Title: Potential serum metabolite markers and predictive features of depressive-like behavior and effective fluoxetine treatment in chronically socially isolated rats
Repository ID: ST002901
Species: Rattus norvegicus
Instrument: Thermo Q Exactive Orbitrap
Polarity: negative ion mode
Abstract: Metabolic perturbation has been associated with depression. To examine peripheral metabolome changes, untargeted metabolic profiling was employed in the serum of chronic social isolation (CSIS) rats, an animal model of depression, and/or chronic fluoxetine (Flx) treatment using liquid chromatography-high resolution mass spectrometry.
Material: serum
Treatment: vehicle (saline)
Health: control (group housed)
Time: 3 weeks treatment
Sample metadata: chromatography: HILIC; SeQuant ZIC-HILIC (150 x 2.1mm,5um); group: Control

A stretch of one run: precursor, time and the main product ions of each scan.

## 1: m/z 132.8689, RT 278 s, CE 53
m/z | Abundance
91.9767 | 612
124.1579 | 273
132.8693 | 999

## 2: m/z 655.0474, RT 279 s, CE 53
m/z | Abundance
79.9578 | 999
375.3253 | 863
515.3009 | 728
561.6674 | 747

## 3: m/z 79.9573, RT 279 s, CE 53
m/z | Abundance
53.8781 | 61
57.6222 | 65
62.6396 | 60
79.9577 | 999

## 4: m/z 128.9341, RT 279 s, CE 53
m/z | Abundance
66.9191 | 619
84.9441 | 933
85.0298 | 999
127.0525 | 667

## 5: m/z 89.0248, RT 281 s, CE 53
m/z | Abundance
71.0140 | 27
87.0096 | 18
89.0252 | 999

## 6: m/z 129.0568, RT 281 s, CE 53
m/z | Abundance
53.2825 | 255
58.6823 | 302
73.7196 | 288
80.8184 | 317
84.9440 | 352
91.9733 | 999
126.7810 | 324

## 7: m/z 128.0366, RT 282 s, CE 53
m/z | Abundance
57.1668 | 362
57.7367 | 433
60.8410 | 450
89.8595 | 476
115.3046 | 518
128.0367 | 999

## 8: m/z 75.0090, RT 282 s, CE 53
m/z | Abundance
50.1348 | 210
51.0380 | 204
51.6192 | 250
54.2323 | 210
60.3729 | 238
75.0091 | 999

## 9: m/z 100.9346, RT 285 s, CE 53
m/z | Abundance
53.7885 | 825
55.4333 | 814
60.3247 | 717
69.1146 | 999
76.8417 | 893
93.8782 | 960

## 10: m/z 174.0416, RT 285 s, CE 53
m/z | Abundance
52.0199 | 287
58.0297 | 734
62.9774 | 318
66.0314 | 295
83.9218 | 377
88.0410 | 999

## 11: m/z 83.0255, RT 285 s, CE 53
m/z | Abundance
52.8709 | 420
57.1743 | 423
68.5753 | 480
69.7598 | 403
83.0256 | 999

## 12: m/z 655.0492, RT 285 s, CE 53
m/z | Abundance
52.6279 | 228
52.7986 | 243
54.4574 | 229
68.5754 | 243
73.3478 | 270
87.2327 | 335
91.9728 | 999
95.8462 | 258
207.2566 | 316
585.3738 | 329

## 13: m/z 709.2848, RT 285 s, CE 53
m/z | Abundance
54.0110 | 191
79.9578 | 999
80.9657 | 435
102.8932 | 257
128.9980 | 242
141.9482 | 281
397.6854 | 294
496.2731 | 308

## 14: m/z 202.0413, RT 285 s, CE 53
m/z | Abundance
55.3951 | 521
57.6105 | 516
69.6035 | 551
74.6975 | 506
107.3178 | 637
110.3279 | 561
114.0257 | 999
135.5815 | 592

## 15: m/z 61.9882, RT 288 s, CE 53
m/z | Abundance
61.9883 | 999

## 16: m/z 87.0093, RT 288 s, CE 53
m/z | Abundance
53.6454 | 300
61.9416 | 323
71.0200 | 385
75.5622 | 353
87.0096 | 999

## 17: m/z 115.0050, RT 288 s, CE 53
m/z | Abundance
51.2151 | 826
53.0459 | 917
73.3255 | 785
82.5371 | 904
91.9731 | 999

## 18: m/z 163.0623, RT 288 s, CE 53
m/z | Abundance
60.2093 | 746
66.0165 | 851
67.7589 | 781
91.9773 | 999
108.7684 | 796
113.3129 | 777
119.3950 | 780
128.6165 | 776
135.0842 | 881
150.4424 | 915

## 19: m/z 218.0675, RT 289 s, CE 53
m/z | Abundance
51.0939 | 727
52.0173 | 899
56.6898 | 687
82.8345 | 793
111.4372 | 868
210.1263 | 999

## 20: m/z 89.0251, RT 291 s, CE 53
m/z | Abundance
71.0139 | 33
87.0093 | 26
89.0250 | 999

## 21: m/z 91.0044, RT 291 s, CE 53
m/z | Abundance
53.9599 | 878
61.9320 | 921
74.2842 | 999

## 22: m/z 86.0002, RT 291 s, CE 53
m/z | Abundance
59.9435 | 226
83.0113 | 204
86.0003 | 999

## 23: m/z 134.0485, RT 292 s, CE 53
m/z | Abundance
102.8609 | 222
107.0375 | 312
134.0486 | 999

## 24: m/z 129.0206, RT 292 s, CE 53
m/z | Abundance
54.6109 | 470
55.7223 | 506
65.2500 | 558
75.9689 | 547
78.3292 | 554
84.2692 | 571
85.0300 | 999
91.9747 | 632
101.5564 | 542

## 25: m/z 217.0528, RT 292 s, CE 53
m/z | Abundance
91.9741 | 126
93.0355 | 999
98.8631 | 95
115.0219 | 565
137.0264 | 169
217.0529 | 272

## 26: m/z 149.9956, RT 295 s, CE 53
m/z | Abundance
58.6703 | 470
106.0059 | 999
108.8650 | 515

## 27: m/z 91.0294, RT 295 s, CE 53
m/z | Abundance
70.9226 | 339
74.3779 | 387
91.0296 | 999

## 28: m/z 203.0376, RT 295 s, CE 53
m/z | Abundance
57.9107 | 114
109.0596 | 137
115.0222 | 999
203.0374 | 704

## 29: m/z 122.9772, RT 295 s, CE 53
m/z | Abundance
79.9576 | 999
91.9740 | 112
94.9820 | 108
122.9771 | 207

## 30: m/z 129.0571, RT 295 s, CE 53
m/z | Abundance
50.5566 | 315
75.2171 | 399
85.4462 | 388
88.0412 | 889
91.9736 | 999
101.5020 | 406
106.9323 | 431

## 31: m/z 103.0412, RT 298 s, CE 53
m/z | Abundance
57.0342 | 317
59.0137 | 999
92.9797 | 303
103.0413 | 946

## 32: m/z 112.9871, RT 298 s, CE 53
m/z | Abundance
50.2110 | 289
59.5220 | 301
64.0856 | 299
66.0894 | 263
68.9958 | 999
71.8002 | 282
72.6723 | 271

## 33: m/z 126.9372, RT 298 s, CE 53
m/z | Abundance
52.6200 | 828
66.8103 | 973
82.9466 | 999
96.2200 | 890
101.6050 | 947

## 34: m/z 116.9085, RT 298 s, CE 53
m/z | Abundance
54.9473 | 210
99.9267 | 999

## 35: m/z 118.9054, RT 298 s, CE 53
m/z | Abundance
55.0188 | 268
71.0141 | 279
72.9934 | 962
75.0090 | 999
84.9026 | 279
101.0252 | 339

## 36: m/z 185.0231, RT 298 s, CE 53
m/z | Abundance
54.1187 | 878
58.6448 | 693
62.2483 | 679
62.2762 | 769
78.4055 | 767
91.9731 | 999
92.7485 | 794

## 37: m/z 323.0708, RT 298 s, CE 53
m/z | Abundance
59.9470 | 340
156.0868 | 523
176.0183 | 999
298.8223 | 476

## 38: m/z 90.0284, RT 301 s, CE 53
m/z | Abundance
52.9082 | 49
61.9203 | 51
72.0688 | 61
90.0286 | 999

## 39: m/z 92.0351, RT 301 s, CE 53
m/z | Abundance
58.8349 | 219
65.7671 | 245
70.1610 | 258
71.1718 | 221
86.0135 | 238
92.0354 | 999

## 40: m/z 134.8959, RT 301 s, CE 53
m/z | Abundance
86.9255 | 281
99.9273 | 466
104.8903 | 303
134.8961 | 999

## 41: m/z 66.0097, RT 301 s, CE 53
m/z | Abundance
58.7660 | 42
66.0097 | 999

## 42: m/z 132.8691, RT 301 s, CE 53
m/z | Abundance
72.0109 | 369
78.0786 | 313
79.9464 | 352
116.1395 | 391
132.8693 | 999

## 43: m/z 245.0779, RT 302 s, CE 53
m/z | Abundance
58.0297 | 999
72.0007 | 659
78.0589 | 615
78.0956 | 624
91.0135 | 718
91.9733 | 916
106.0271 | 618
200.2101 | 773

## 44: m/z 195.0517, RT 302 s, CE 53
m/z | Abundance
55.4824 | 743
61.5839 | 835
87.3045 | 999
94.7679 | 871
102.5460 | 784
143.4935 | 907

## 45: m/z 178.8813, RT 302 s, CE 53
m/z | Abundance
57.9755 | 999
85.8324 | 275
92.0873 | 279
146.3485 | 302

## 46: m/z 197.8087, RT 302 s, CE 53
m/z | Abundance
82.2560 | 505
88.4471 | 502
152.6227 | 575
160.8435 | 599
162.8404 | 999
163.4377 | 540
182.7364 | 498

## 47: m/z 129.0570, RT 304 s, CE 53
m/z | Abundance
77.0997 | 640
87.0826 | 805
91.9758 | 999
94.0999 | 833

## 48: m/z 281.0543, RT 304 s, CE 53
m/z | Abundance
51.0023 | 518
52.8037 | 636
54.2306 | 562
67.9964 | 612
70.1650 | 648
91.9756 | 999
102.1793 | 684
103.4753 | 646
163.2855 | 648

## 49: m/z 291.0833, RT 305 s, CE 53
m/z | Abundance
172.7945 | 519
245.0781 | 999
257.0186 | 715
271.0947 | 670
286.2771 | 550

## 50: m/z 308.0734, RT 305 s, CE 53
m/z | Abundance
58.3351 | 874
76.5464 | 953
81.1361 | 999
120.8726 | 853
127.6219 | 981
150.7483 | 973
161.3281 | 991
179.9270 | 904
267.0071 | 957

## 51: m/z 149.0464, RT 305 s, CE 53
m/z | Abundance
73.4506 | 502
78.3549 | 627
83.4508 | 510
89.2415 | 550
91.9715 | 736
91.9765 | 999
96.7913 | 519
102.1593 | 512
110.3541 | 473
133.2713 | 599

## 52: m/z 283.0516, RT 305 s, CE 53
m/z | Abundance
91.9765 | 856
93.7092 | 760
109.9081 | 821
120.2384 | 906
136.7582 | 843
139.4265 | 999
179.6756 | 837
209.2098 | 942

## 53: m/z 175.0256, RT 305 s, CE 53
m/z | Abundance
51.1636 | 605
54.5710 | 659
63.0855 | 790
65.3526 | 673
75.6458 | 719
90.3600 | 999
91.9748 | 846
151.8406 | 839

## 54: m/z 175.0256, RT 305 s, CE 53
m/z | Abundance
60.5664 | 696
69.2389 | 631
69.4055 | 724
74.2301 | 639
87.9312 | 727
88.0125 | 921
89.3384 | 727
132.4730 | 916
157.4112 | 999

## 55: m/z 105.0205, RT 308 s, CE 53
m/z | Abundance
59.0137 | 184
72.9933 | 354
75.0091 | 286
105.0207 | 999

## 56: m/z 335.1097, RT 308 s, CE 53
m/z | Abundance
76.1065 | 419
89.0251 | 999
90.9857 | 370
91.9762 | 459
107.1051 | 428
214.9314 | 377
231.8712 | 368
331.3777 | 436

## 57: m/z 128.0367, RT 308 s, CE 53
m/z | Abundance
53.2322 | 263
57.2492 | 270
64.3412 | 254
91.9732 | 500
100.5805 | 303
101.2832 | 284
107.0525 | 317
128.0369 | 999

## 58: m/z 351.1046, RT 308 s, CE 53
m/z | Abundance
78.1199 | 719
105.0209 | 999
170.6163 | 924

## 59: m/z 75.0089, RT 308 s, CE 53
m/z | Abundance
52.9268 | 304
56.5414 | 292
62.8357 | 288
75.0091 | 999

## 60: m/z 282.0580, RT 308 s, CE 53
m/z | Abundance
54.9775 | 576
91.9743 | 999
102.8965 | 613
